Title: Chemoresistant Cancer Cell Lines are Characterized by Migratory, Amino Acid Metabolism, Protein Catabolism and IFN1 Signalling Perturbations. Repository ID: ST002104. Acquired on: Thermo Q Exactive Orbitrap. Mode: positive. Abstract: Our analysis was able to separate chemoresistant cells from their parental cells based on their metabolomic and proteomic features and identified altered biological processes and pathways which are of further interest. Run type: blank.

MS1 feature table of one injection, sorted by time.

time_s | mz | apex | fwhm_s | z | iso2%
937 | 749.8017 | 1.2e6 | 82 | - | -
937 | 86.5365 | 1.1e6 | 15 | - | -
937 | 169.9801 | 8.8e5 | 33 | - | -
938 | 253.9318 | 1.0e6 | 22 | - | -
938 | 1202.6846 | 6.1e5 | 11 | - | -
939 | 1263.2154 | 1.1e6 | 11 | - | -
939 | 694.9100 | 7.7e5 | 17 | - | -
939 | 581.8383 | 7.3e5 | 15 | - | -
939 | 656.8338 | 7.1e5 | 15 | - | -
939 | 742.7583 | 6.7e5 | 6 | - | -
940 | 1169.7154 | 1.3e6 | 13 | - | -
940 | 820.8222 | 9.0e5 | 21 | - | -
941 | 86.5366 | 1.3e6 | 12 | - | -
941 | 896.7872 | 8.7e5 | 13 | - | -
941 | 464.9171 | 7.0e5 | 9 | - | -
941 | 251.9443 | 6.0e5 | 5 | - | -
941 | 87.7577 | 4.1e5 | 5 | - | -
942 | 466.8878 | 1.1e6 | 98 | - | -
942 | 866.7545 | 1.1e6 | 54 | - | -
942 | 1042.2701 | 9.1e5 | 24 | - | -
942 | 1126.2510 | 8.5e5 | 13 | - | -
942 | 728.8216 | 6.9e5 | 8 | - | -
943 | 1084.2588 | 1.1e6 | 43 | - | -
944 | 1243.7090 | 9.8e5 | 35 | - | -
944 | 234.8936 | 8.1e5 | 7 | - | -
944 | 186.9567 | 8.1e5 | 139 | - | -
945 | 320.9045 | 1.3e6 | 48 | - | -
945 | 373.7337 | 1.1e6 | 33 | - | -
945 | 1064.7517 | 1.0e6 | 52 | - | -
945 | 464.8578 | 8.4e5 | 61 | - | -
945 | 105.1993 | 8.0e5 | 42 | - | -
945 | 415.7260 | 5.9e5 | 10 | - | -
946 | 1127.7212 | 1.2e6 | 27 | - | -
946 | 1001.7499 | 1.2e6 | 39 | - | -
946 | 1211.7055 | 9.9e5 | 41 | - | -
946 | 95.8677 | 8.0e5 | 6 | - | -
946 | 446.8159 | 6.7e5 | 8 | - | -
946 | 106.0865 | 4.0e5 | 9 | - | -
947 | 1190.2247 | 1.3e6 | 55 | - | -
947 | 404.7345 | 1.0e6 | 13 | - | -
